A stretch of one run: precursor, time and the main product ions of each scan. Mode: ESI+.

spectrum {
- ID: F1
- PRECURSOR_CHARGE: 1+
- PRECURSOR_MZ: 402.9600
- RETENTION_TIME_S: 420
402.9548|100
386.9272|9
283.2610|8
345.9724|6
344.9745|5
385.0568|3
195.0809|2
135.0773|1
342.4064|1
271.1852|1
293.9607|1
176.8641|1
}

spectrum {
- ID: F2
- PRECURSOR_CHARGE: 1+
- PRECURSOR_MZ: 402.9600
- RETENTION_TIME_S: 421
385.2076|100
387.9890|25
386.0791|25
283.2207|21
384.2093|19
386.9763|15
289.0683|11
367.3404|11
308.8890|11
359.1216|11
362.0894|9
201.1915|7
347.1994|6
339.2998|6
}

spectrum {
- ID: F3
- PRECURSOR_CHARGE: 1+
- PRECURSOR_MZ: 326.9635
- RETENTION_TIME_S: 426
326.9620|100
98.9835|24
165.0871|20
256.1579|11
166.0916|10
308.0600|8
212.1325|7
255.1548|6
174.9910|6
211.1286|6
151.0719|6
209.1137|5
210.1162|4
309.0618|3
}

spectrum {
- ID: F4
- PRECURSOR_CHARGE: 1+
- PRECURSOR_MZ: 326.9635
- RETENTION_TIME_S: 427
250.9967|100
309.0978|81
256.1346|31
255.1319|15
308.2032|14
310.2365|14
281.1564|13
133.0363|11
267.2683|10
253.1426|9
212.2449|8
211.0630|7
257.1638|7
297.0494|7
}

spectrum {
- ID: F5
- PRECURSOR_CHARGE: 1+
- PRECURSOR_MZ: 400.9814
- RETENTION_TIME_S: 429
383.2259|100
329.0716|59
201.0633|42
371.2303|27
311.2206|23
382.4688|20
365.2006|20
385.9862|18
384.1307|16
355.1683|14
300.2762|12
301.1215|11
213.1031|11
227.0862|11
}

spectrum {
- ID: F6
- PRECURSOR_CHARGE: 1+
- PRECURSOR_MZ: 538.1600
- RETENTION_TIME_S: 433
521.1268|100
520.1642|35
505.1514|28
283.0182|10
496.8707|9
281.1535|8
519.4736|8
478.0822|7
497.9832|5
522.0057|5
529.5811|3
523.0674|3
496.2245|3
514.8865|3
}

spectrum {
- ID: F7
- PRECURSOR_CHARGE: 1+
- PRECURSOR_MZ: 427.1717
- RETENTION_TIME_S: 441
409.1474|100
263.0675|51
130.9807|34
132.9869|25
281.0613|23
427.1780|18
410.1583|18
277.0531|17
279.0695|16
293.0310|16
147.0127|15
418.4957|12
118.9983|12
337.2504|11
}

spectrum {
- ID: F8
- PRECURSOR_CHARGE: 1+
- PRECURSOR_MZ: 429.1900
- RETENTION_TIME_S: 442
341.0108|100
318.8983|54
411.1773|41
119.0352|30
279.0840|16
429.1936|14
385.0027|10
412.2853|10
358.9761|6
209.0118|6
309.2538|6
399.2275|5
133.1064|5
315.1064|4
}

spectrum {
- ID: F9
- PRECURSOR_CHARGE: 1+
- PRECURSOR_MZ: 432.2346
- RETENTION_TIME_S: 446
320.9250|100
415.2152|83
322.9250|69
414.1656|41
321.9231|17
318.9909|17
344.0445|11
397.2164|9
210.9712|9
209.0108|8
423.0296|8
402.2729|8
320.0042|7
389.1707|6
}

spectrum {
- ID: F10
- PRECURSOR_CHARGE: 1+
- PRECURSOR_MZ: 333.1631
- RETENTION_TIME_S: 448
316.1175|100
315.1663|40
213.1481|27
196.1595|17
287.0730|8
273.0182|6
255.1086|6
289.1308|5
324.9441|4
305.1608|3
276.2389|3
297.2458|3
292.0569|3
239.0646|3
}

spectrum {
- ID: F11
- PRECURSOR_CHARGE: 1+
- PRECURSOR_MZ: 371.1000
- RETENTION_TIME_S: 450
355.0636|100
353.1407|36
259.2047|18
354.1053|7
129.0776|6
241.2417|5
301.1761|5
325.1544|4
343.1498|4
327.2678|4
300.2262|4
147.0875|4
268.2165|4
335.2299|3
}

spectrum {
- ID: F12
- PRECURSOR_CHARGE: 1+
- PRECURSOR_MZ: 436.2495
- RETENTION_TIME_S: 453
98.9835|100
284.8982|45
266.8871|30
210.9482|14
378.8813|14
164.9187|12
212.9446|11
108.0435|8
302.9095|7
303.0829|6
208.9503|5
430.3788|4
209.1114|4
299.3187|4
}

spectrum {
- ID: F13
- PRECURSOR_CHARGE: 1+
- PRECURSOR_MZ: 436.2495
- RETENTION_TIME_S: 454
419.1850|100
418.2164|58
322.8917|39
324.8834|32
342.8641|32
401.1820|18
324.0180|15
427.9298|15
427.1267|12
322.0150|11
303.1687|11
406.1665|7
404.8959|7
392.2816|6
}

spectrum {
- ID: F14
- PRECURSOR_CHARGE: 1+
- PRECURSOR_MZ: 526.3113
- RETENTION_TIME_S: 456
508.3048|100
509.2737|29
517.4857|18
341.2754|16
385.1928|10
491.2594|6
518.3969|6
482.1292|4
507.3048|4
483.2497|4
480.2726|4
421.2829|4
413.0974|4
465.3805|3
}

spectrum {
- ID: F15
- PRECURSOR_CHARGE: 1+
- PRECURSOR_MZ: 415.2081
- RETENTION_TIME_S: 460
119.0205|100
295.0910|25
397.1298|18
126.9700|7
277.0753|7
132.9827|6
279.0504|5
398.2076|4
227.0219|4
91.0319|3
151.0821|3
327.0169|2
247.0784|2
259.1674|2
}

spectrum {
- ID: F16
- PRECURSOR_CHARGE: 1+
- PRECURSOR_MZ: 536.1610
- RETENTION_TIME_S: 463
299.0594|100
281.0490|64
149.0436|42
415.0327|36
344.9734|26
520.9139|25
359.0253|14
167.0541|12
221.0822|11
223.0621|9
341.0152|7
239.0926|4
460.9467|4
326.9617|4
}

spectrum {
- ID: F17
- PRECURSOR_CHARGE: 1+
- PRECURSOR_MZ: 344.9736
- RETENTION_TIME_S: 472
327.1696|100
326.3296|22
328.1060|17
240.9664|13
154.9973|8
328.9783|8
173.0520|7
309.1495|6
213.0862|6
217.0462|6
299.1499|5
233.1380|4
242.0290|4
285.1687|3
}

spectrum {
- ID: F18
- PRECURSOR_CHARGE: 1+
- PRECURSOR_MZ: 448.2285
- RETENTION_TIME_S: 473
431.1642|100
430.1108|48
432.0747|36
413.2404|23
439.1111|11
439.8937|11
400.1201|9
407.0574|7
402.2368|5
281.1168|5
404.2307|5
395.3046|4
393.1895|4
420.2610|4
}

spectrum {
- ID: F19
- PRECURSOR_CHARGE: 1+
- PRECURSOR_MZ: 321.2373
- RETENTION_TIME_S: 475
251.1235|100
303.1426|29
304.0427|11
279.2383|9
291.1651|7
221.1895|6
275.1492|5
277.2464|3
293.1105|3
208.9936|2
251.9727|2
211.0703|2
123.0973|2
291.8504|1
}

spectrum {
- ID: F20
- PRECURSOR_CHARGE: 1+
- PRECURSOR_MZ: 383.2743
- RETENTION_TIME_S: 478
165.0870|100
269.1700|48
209.1129|18
383.2731|12
247.1646|11
181.1182|5
313.1959|5
337.2319|4
279.1902|1
255.1542|1
291.1909|1
}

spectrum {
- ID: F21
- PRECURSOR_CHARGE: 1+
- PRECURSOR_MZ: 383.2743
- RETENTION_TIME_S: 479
269.1553|100
313.1367|50
165.0433|29
209.0501|26
247.1360|12
365.1493|7
337.1827|6
291.1412|2
255.1194|1
366.1233|1
293.2347|1
}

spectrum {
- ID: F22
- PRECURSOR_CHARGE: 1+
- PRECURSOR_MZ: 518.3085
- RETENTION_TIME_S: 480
501.0690|100
315.1049|66
490.1013|36
119.0844|18
491.0840|18
215.0892|16
358.1167|15
279.2275|14
373.3286|14
244.2235|13
474.2978|13
497.8263|13
198.0121|13
253.9058|12
}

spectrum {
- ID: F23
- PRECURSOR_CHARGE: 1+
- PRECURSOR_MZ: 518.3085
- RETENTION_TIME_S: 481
501.2049|100
500.2447|90
442.2755|67
483.2530|35
509.5058|32
377.2459|21
431.1788|21
477.9505|17
488.2465|16
472.3096|12
510.3963|11
507.2489|10
477.0940|9
462.3353|9
}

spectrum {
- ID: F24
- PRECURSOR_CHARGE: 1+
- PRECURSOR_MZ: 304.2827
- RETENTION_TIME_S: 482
286.1931|100
287.1220|89
259.1864|37
241.1250|33
256.2039|21
258.1925|14
269.1800|12
231.1686|10
221.0187|6
222.0762|6
193.0589|6
211.1125|5
277.0545|5
287.7474|5
}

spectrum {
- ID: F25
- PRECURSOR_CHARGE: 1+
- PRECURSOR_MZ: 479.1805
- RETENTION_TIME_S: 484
461.1241|100
119.0419|51
462.0932|41
251.0851|32
397.1529|32
361.0520|31
279.0945|23
470.5191|12
449.2254|10
343.0066|10
419.0500|8
365.1612|6
462.9417|6
345.1116|6
}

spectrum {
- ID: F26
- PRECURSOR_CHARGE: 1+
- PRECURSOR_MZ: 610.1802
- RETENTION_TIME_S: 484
355.0665|100
285.0073|31
221.0826|26
299.0591|22
149.0436|15
239.0932|14
281.0484|10
400.9809|9
415.0345|8
418.9916|8
344.9704|5
167.0546|5
425.3210|5
91.0564|4
}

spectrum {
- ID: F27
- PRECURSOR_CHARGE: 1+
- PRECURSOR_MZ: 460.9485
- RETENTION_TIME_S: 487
443.2219|100
444.1073|70
442.2391|19
431.1327|18
401.1518|15
415.2809|13
451.7471|9
379.0251|9
425.2222|7
377.8199|7
419.0848|6
404.2615|5
417.3047|5
341.2249|5
}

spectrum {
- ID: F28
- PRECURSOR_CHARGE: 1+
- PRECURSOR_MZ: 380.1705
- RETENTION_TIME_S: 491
299.0144|100
265.1758|58
309.2010|49
180.9794|35
242.9532|27
107.9665|18
198.9887|18
233.1487|15
281.2220|13
107.0707|13
198.9637|13
344.9717|12
282.2497|11
167.1171|10
}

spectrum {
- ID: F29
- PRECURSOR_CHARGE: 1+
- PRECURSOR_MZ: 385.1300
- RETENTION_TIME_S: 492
165.0872|100
220.9711|51
166.0914|45
270.1736|37
202.9607|22
269.1702|21
209.1131|12
210.1169|9
166.0801|8
248.1685|8
263.0435|7
247.1652|5
338.2366|4
181.1182|4
}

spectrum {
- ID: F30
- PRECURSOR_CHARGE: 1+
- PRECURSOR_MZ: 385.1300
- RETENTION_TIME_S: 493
303.0179|100
220.9410|11
270.1401|11
367.1803|9
314.1624|7
269.1416|5
165.0429|3
209.0933|2
313.1721|2
166.0212|2
210.0457|2
271.1719|2
367.9908|2
284.9792|1
}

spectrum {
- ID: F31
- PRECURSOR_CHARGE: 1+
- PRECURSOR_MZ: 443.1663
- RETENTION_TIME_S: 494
133.0637|100
119.0846|40
383.2128|17
147.0427|17
121.0274|11
158.9626|11
163.0374|9
425.0977|9
413.2225|7
149.0587|4
111.0433|3
233.1488|3
135.0792|3
172.1317|3
}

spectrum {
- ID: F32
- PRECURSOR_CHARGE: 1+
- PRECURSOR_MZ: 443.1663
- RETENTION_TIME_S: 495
425.1945|100
119.0331|42
413.2081|24
293.0673|20
133.0012|20
279.0677|20
426.2275|19
309.0618|14
401.9724|8
158.9230|8
424.3893|6
383.2342|6
397.2263|5
434.1516|5
}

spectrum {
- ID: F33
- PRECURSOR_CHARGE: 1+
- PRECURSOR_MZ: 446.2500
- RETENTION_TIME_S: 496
119.0516|100
429.2277|33
431.0930|29
151.0370|28
279.1675|26
327.0927|20
413.1820|18
430.2127|12
133.0001|8
295.1383|8
251.1046|8
309.0772|7
106.0379|5
417.2759|4
}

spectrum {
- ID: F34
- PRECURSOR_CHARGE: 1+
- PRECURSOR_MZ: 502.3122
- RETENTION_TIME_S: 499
484.2026|100
485.2133|93
361.2649|50
467.2279|21
493.1275|20
472.2022|20
458.2879|19
429.3363|17
415.1625|14
459.3293|14
426.2083|13
493.9761|13
456.2395|11
409.1805|10
}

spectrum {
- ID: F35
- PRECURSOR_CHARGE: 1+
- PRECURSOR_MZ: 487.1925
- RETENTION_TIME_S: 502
119.0106|100
469.2070|64
470.1631|19
478.5013|12
443.2730|11
457.1120|11
468.5424|6
451.2350|6
459.2778|5
367.1657|5
303.2399|5
251.2173|4
415.2909|4
431.1928|4
}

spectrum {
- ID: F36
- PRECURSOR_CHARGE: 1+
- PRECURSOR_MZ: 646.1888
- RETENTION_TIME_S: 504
629.2224|100
628.4858|23
611.2950|12
637.2172|8
627.6074|5
593.2221|4
559.3609|4
573.2542|4
461.3597|3
555.3000|3
602.3636|3
637.9868|3
616.2828|2
537.2652|2
}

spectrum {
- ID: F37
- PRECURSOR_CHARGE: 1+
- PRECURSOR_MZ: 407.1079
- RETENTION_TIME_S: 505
325.0019|100
389.1760|84
390.1792|19
397.9758|17
351.1781|13
379.2413|13
371.1661|12
361.2642|8
398.6962|8
363.2149|8
243.0456|6
347.2030|5
388.1878|5
337.2706|4
}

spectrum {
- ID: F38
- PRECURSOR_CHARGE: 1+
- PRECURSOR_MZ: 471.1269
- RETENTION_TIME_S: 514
453.2655|100
441.2424|50
454.2036|31
401.1969|17
411.1453|15
385.1699|15
462.0667|13
356.8528|13
462.9960|13
381.2577|9
244.1988|9
434.8862|7
371.2188|7
415.1448|7
}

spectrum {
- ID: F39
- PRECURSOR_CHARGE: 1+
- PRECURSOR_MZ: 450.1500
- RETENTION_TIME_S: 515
394.0865|100
338.0248|56
337.0205|39
393.0830|33
260.9898|20
450.1482|13
119.0846|6
120.0887|6
261.9937|5
317.2827|4
95.0834|3
252.0564|3
269.0400|3
271.2380|2
}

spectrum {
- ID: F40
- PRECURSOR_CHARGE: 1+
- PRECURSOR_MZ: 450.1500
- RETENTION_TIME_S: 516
394.0530|100
393.0765|30
433.1714|26
395.0929|9
432.2702|8
387.2522|5
431.3643|3
415.1601|3
441.7485|2
441.1003|2
317.1308|2
251.7716|2
435.1205|1
}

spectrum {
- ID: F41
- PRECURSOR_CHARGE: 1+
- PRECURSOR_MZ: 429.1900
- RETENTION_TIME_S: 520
119.0462|100
411.1786|15
341.0119|12
318.8795|6
279.0914|5
309.0905|3
133.0123|2
265.1085|2
412.1560|2
91.0536|2
359.0412|1
117.0359|1
}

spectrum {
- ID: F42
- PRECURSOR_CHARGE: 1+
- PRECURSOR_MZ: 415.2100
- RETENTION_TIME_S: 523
119.0623|100
295.1081|27
397.1675|22
126.9833|8
277.0676|7
133.0849|6
279.0874|4
313.1401|4
91.0282|3
247.0771|3
203.1606|3
398.1918|3
151.0452|2
227.1221|2
}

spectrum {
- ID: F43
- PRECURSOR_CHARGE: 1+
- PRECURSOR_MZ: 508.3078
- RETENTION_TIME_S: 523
219.1000|100
209.1154|44
367.2824|41
119.0852|38
173.0949|38
155.0099|37
409.1458|34
328.8260|29
133.0847|28
448.1844|24
184.9172|22
314.9476|21
340.7718|21
472.1812|21
}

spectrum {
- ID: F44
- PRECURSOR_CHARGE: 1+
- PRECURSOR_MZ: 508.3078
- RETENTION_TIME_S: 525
473.2179|100
491.2192|62
490.2502|30
421.1685|13
508.3013|10
465.2132|10
499.4969|8
464.2993|7
409.2523|6
367.2179|5
471.9075|4
428.2374|4
462.3334|3
445.2635|3
}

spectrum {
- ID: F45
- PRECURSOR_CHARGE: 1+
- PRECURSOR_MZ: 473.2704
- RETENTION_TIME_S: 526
401.2019|100
455.2378|78
273.1270|47
201.0644|42
255.1061|37
327.2477|8
456.1256|6
443.2694|4
329.1850|4
183.0040|4
417.2111|3
345.2753|3
427.1284|2
413.1993|2
}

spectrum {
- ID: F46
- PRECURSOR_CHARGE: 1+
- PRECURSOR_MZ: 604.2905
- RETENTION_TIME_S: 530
569.2684|100
513.2170|57
587.2918|48
531.1669|18
586.3848|13
485.2755|10
469.3344|9
543.2988|7
487.3593|7
525.2964|6
467.2473|5
265.2304|4
568.5240|4
493.3369|4
}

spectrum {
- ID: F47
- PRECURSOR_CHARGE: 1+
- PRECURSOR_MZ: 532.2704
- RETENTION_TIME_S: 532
515.1995|100
497.2385|94
514.2437|36
441.1705|21
523.3085|13
459.0712|10
486.2552|9
413.1835|9
453.2236|9
504.1313|9
502.3401|7
411.0816|7
488.3350|6
471.2967|5
}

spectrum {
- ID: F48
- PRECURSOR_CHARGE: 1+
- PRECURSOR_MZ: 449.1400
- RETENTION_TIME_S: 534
393.0831|100
337.0210|70
449.1462|21
260.9904|20
119.0847|14
120.0879|6
151.0741|5
269.1280|4
313.1358|4
413.3132|4
147.1157|4
152.0764|3
414.2950|2
163.0501|2
}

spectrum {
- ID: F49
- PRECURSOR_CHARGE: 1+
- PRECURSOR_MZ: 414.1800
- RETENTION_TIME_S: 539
229.0783|100
209.1156|27
135.0793|11
228.0845|4
227.0812|3
}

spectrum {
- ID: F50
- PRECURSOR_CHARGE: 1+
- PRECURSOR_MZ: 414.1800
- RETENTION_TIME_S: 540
397.1362|100
229.0622|62
209.1150|16
229.7578|5
228.1172|3
227.0960|2
210.0588|1
395.4630|1
397.9576|1
}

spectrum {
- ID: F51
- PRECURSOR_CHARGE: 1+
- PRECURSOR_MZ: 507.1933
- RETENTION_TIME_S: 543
490.1812|100
427.1397|37
489.2661|20
472.1714|15
451.0865|3
477.2781|3
471.2837|3
447.1839|3
409.2032|3
461.2755|3
498.9254|3
420.3019|3
445.1941|2
488.2523|2
}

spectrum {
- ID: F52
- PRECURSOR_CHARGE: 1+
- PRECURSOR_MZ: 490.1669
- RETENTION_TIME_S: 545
472.1916|100
473.2113|64
119.0383|51
444.2354|25
427.2159|19
455.2633|19
396.1256|15
133.0745|14
340.1373|13
481.4725|12
279.1599|12
431.2347|11
413.1874|11
264.8880|11
}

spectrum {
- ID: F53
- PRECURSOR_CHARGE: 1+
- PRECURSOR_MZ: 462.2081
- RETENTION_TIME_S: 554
445.1555|100
444.2071|38
427.1656|10
453.2256|6
431.1667|5
380.1724|3
418.3079|3
454.0182|3
311.1277|3
446.0303|2
119.0378|2
426.0212|2
402.1118|2
416.3107|2
}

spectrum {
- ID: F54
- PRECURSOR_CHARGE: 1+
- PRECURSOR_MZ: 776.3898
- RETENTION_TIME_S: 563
591.5406|100
759.4557|37
577.5385|28
758.4716|18
741.4760|13
643.3943|6
392.3169|5
740.7000|4
687.4257|3
685.2646|3
713.4518|2
723.4630|2
732.4628|2
385.3646|2
}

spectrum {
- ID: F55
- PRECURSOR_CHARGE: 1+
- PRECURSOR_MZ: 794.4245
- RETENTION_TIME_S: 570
759.4133|100
776.5716|24
777.3870|20
687.4422|14
609.6108|10
653.6758|9
775.8514|5
758.4109|5
184.0902|5
719.3436|3
591.3398|3
741.4568|3
606.7603|2
739.4950|2
}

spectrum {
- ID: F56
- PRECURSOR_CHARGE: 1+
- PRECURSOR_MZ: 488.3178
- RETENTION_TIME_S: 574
470.2217|100
471.2371|83
453.1960|36
445.1461|29
394.0474|27
442.1876|25
377.1287|18
479.9222|17
479.0826|16
132.9936|16
119.0735|9
444.2138|9
452.2078|8
386.2464|8
}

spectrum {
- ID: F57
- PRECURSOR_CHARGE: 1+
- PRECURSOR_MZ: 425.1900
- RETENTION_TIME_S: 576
313.0594|100
407.2304|72
133.0364|19
408.3529|18
275.1554|14
210.1589|13
261.0815|9
369.1850|9
379.2138|9
311.2534|9
382.2282|8
317.2506|8
314.1167|7
395.2657|7
}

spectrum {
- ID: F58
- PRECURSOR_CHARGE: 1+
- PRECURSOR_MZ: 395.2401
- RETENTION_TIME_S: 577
221.1067|100
277.1746|37
339.1732|36
201.0830|14
377.2154|13
347.2310|9
295.1683|7
203.1100|6
85.0329|4
83.0640|4
175.0777|4
101.0396|3
239.0955|3
378.1853|2
}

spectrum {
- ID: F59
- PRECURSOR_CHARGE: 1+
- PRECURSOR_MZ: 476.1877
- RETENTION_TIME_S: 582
119.0561|100
430.1768|77
459.2325|75
399.1696|53
420.2103|37
458.2065|34
251.0933|31
279.0770|28
413.2031|26
267.1393|21
356.1095|19
441.2000|18
133.0141|12
297.1285|9
}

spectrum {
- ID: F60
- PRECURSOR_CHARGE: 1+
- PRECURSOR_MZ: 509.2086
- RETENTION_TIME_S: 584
381.1333|100
492.2275|76
491.3409|63
481.2477|20
474.2278|18
453.1614|15
300.1710|14
382.1433|9
424.2372|7
500.9392|7
490.3334|6
410.2489|6
465.1666|5
473.2526|5
}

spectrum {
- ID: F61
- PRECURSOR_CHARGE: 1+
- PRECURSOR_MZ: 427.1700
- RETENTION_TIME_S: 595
133.0305|100
409.1479|99
277.0931|53
259.0457|27
229.0183|21
333.1041|19
263.0857|16
321.0992|12
130.9736|10
410.1589|8
97.0163|6
281.0882|6
391.2740|5
293.1435|5
}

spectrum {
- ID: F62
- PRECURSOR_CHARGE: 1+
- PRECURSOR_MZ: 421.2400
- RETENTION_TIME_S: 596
153.0202|100
292.0902|74
121.0637|65
291.0869|54
122.0671|38
197.0461|26
154.0240|21
211.0735|16
165.0895|13
198.0501|12
233.1504|12
108.9943|11
155.0089|8
166.0928|7
}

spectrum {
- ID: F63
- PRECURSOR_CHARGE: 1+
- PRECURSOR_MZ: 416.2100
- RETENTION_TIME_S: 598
119.0353|100
120.0358|57
296.0752|27
295.0650|16
126.9783|8
278.0603|7
133.0152|5
277.0612|4
91.0529|3
280.0835|3
134.0078|3
127.9367|3
248.0474|3
398.1720|2
}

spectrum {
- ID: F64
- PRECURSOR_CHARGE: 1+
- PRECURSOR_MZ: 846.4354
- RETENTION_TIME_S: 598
415.2026|100
432.2349|51
661.6096|36
829.4296|13
811.3817|10
828.3713|10
662.3983|8
283.0686|8
397.1894|8
775.2602|7
837.5459|6
295.1301|5
818.3455|5
647.6206|5
}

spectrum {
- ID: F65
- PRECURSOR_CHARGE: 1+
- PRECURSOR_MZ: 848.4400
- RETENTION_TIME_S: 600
831.4974|100
830.6416|59
663.6871|56
649.6309|45
813.4149|42
715.3895|29
848.4404|29
759.4508|28
785.4436|25
747.6121|20
741.4944|20
761.5391|17
812.5542|16
829.6181|15
}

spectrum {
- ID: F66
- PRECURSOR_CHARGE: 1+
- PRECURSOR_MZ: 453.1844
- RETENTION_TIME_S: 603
453.1862|100
435.3534|24
210.1308|12
227.1476|7
244.1571|6
436.3412|6
226.1539|4
417.3853|2
209.1297|1
418.3980|1
434.2929|1
208.1288|1
319.1725|1
}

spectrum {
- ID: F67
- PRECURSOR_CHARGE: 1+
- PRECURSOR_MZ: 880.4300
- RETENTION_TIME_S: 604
665.2327|100
845.5207|36
862.4562|30
863.5021|27
450.2051|22
695.6498|10
449.2698|9
827.5157|8
665.8744|7
448.3557|7
793.6257|6
711.3860|5
620.5395|4
681.6758|4
}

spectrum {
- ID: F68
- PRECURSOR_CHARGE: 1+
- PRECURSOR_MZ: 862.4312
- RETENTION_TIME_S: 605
844.4565|100
677.5442|72
827.4344|67
845.4669|55
651.5817|34
448.1678|25
447.1163|21
695.4392|18
818.4810|17
806.4039|13
775.6333|12
834.5497|10
826.4940|10
728.3553|9
}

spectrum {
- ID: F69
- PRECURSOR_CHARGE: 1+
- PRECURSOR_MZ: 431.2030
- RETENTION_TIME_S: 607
135.0327|100
297.1179|58
119.0211|29
413.1670|24
279.0919|15
281.1823|6
414.2387|3
280.0928|3
311.1117|3
133.0176|3
267.0871|2
107.1208|1
295.0719|1
149.0262|1
}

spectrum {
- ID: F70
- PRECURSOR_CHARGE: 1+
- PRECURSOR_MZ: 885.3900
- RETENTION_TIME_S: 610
283.0168|100
454.1876|50
455.1910|35
453.1862|35
603.5336|11
515.8697|8
510.5563|7
208.1738|7
880.5969|7
571.3776|6
155.0058|6
169.9246|6
227.8891|6
141.9962|6
}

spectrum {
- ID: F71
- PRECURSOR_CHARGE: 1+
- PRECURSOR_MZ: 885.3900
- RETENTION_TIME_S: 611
454.1534|100
453.1681|73
455.1779|72
625.4860|29
282.9617|14
867.4266|7
603.5887|5
749.4752|4
868.4002|3
850.4028|2
734.4007|2
626.1728|1
700.6931|1
369.2441|1
}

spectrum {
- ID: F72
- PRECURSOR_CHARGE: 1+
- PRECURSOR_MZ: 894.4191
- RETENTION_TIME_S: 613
859.4486|100
877.3572|94
876.4355|74
447.2119|50
448.1570|37
464.1650|35
463.3796|30
611.6051|25
760.4087|24
709.6609|23
612.4875|23
807.4391|18
634.5686|17
708.0068|14
}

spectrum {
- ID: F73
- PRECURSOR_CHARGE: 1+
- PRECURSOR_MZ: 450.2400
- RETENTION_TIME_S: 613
133.0635|100
113.0588|96
195.1358|48
134.0678|25
213.9592|21
221.2722|19
143.1719|19
179.0988|19
135.0696|18
445.1797|18
433.3399|17
335.3836|17
114.0704|16
214.0750|16
}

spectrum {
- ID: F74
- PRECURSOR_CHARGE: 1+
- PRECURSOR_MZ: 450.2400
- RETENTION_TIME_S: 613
433.1681|100
432.2631|25
394.0863|10
383.1456|10
299.1546|5
415.2350|5
298.1548|4
431.4243|4
380.1017|3
393.1927|3
441.1345|3
414.2460|2
316.2687|2
405.3076|2
}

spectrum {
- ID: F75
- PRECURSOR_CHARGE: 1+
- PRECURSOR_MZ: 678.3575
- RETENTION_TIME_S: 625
661.4133|100
493.2579|27
660.2828|10
643.3767|5
184.0804|3
617.3709|2
535.4595|1
573.4795|1
291.1998|1
335.2910|1
635.2592|1
397.2579|1
627.5724|1
662.4442|1
}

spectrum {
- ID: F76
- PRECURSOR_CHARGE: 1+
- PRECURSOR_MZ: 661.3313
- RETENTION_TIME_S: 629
199.1668|100
133.0851|76
149.0219|44
226.0160|31
193.0504|30
473.6754|28
248.1280|27
197.2433|26
565.1010|26
522.6230|26
171.1629|25
236.1692|25
607.5981|23
415.5027|21
}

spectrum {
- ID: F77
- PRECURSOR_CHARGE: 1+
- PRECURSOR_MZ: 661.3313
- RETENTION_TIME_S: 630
653.0022|100
644.4412|94
643.5224|88
626.2928|39
353.0551|21
493.2877|21
642.6193|15
199.1982|14
617.4402|14
615.3647|13
575.4735|13
608.5276|13
601.4197|11
598.3925|10
}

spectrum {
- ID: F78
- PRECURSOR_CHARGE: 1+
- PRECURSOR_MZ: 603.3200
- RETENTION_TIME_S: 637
531.2842|100
403.2296|38
585.3512|33
530.3157|30
402.2386|27
401.2352|15
201.0832|15
513.2908|10
202.0815|9
330.1668|9
331.1581|8
529.3221|7
329.1480|6
385.2153|5
}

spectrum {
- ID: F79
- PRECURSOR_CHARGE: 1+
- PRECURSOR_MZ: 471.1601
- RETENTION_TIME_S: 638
385.0692|100
193.0063|18
471.1580|13
403.0398|11
199.0306|8
453.2481|4
261.0538|4
148.9355|3
435.1385|3
427.2198|2
341.0231|2
217.0163|2
237.0890|1
}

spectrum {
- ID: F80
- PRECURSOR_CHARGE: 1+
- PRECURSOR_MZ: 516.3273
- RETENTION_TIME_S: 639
499.3407|100
498.1614|63
481.2308|43
415.1840|42
470.2574|20
375.2553|15
486.3353|14
507.5945|14
138.0390|14
479.9508|10
460.3159|9
382.1131|9
416.1839|9
428.1473|8
}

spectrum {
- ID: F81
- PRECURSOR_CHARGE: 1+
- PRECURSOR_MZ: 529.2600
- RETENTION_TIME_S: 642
401.1945|100
511.2495|32
329.1208|28
201.0476|18
520.8260|10
419.1819|6
512.1492|5
383.1758|5
311.1005|4
521.4543|3
347.1231|2
510.5291|2
493.2002|1
183.0020|1
}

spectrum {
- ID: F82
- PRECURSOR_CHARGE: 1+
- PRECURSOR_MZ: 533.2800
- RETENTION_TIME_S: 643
516.2825|100
515.2781|88
412.1631|42
413.1794|37
308.0737|26
236.1027|25
398.1620|23
235.1091|20
399.1672|19
119.0335|19
307.0843|17
132.9848|16
309.0872|15
473.2504|15
}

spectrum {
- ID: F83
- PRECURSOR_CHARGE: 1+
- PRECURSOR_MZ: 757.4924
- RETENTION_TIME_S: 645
343.1206|100
739.4298|59
722.4229|47
437.1813|37
740.3731|33
603.5983|17
474.5626|11
623.2593|11
339.2867|10
617.5674|10
751.2586|9
697.4300|9
721.2790|8
185.0170|8
}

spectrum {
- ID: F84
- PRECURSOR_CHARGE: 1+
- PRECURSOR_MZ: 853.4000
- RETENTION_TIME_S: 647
438.1928|100
437.1896|70
439.1972|65
554.2567|10
184.0721|10
770.8520|7
728.1635|7
744.5836|6
612.2802|6
294.6760|6
90.9030|6
494.9121|6
187.8980|6
214.9893|6
}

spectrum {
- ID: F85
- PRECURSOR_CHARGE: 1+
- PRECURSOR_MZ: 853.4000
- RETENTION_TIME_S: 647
438.2021|100
437.1918|75
439.1959|73
654.5720|18
835.6472|8
818.5975|6
836.5552|6
668.6432|6
653.6905|5
834.9083|4
423.2061|3
554.3558|2
793.5843|2
652.7183|1
}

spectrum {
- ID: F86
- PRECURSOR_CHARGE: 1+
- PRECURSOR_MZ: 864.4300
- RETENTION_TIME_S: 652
847.5919|100
679.6317|41
653.5760|41
846.4282|21
829.5203|14
759.5360|9
665.5927|8
763.5701|7
301.2442|6
529.2726|5
808.4766|5
777.5960|4
817.8060|4
820.3984|4
}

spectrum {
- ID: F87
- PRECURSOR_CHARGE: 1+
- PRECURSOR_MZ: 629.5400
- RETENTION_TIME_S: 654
341.2735|100
342.2814|76
343.2805|38
345.2406|28
612.1971|19
271.1914|9
289.2074|7
611.3253|6
267.1811|6
269.2030|4
270.2004|4
555.5065|4
203.1172|4
163.0767|4
}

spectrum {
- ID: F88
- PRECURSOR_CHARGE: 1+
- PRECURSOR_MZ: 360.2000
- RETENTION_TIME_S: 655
192.1081|100
193.1100|71
191.1057|67
333.0823|31
149.9264|25
302.9393|25
108.0273|24
318.7992|23
}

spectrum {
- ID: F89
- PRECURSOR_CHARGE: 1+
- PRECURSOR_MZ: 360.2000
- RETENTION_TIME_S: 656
192.0444|100
193.0612|84
191.0499|67
325.1112|4
342.1560|4
162.0283|3
316.2986|3
161.0234|2
343.1934|2
175.0925|2
174.0686|2
173.0369|2
296.1308|2
163.0383|2
}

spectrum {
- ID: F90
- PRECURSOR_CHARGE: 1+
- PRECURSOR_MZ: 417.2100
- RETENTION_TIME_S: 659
119.0743|100
120.0453|69
297.1038|26
121.0222|20
296.0818|18
279.0685|9
126.9923|7
278.0744|6
133.0440|5
295.1078|4
127.9778|4
133.9892|4
91.0555|4
399.2201|3
}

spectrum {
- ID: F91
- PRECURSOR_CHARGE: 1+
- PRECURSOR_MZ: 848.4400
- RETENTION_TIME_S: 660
831.4814|100
830.5800|97
747.5859|84
649.6098|83
813.4893|68
663.5933|53
222.0386|52
433.3120|52
417.3019|32
812.6667|30
416.2354|28
799.4847|25
432.1627|24
434.2279|24
}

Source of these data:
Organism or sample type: Homo sapiens
Instrument: LTQ Orbitrap Velos
Preparation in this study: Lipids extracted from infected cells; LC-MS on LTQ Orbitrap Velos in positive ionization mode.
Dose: MOI 5
Treatment: icSARS-CoV infection
Method: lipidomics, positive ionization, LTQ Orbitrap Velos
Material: cells
Strain: 2B4
Time: 36 h post-infection
Study: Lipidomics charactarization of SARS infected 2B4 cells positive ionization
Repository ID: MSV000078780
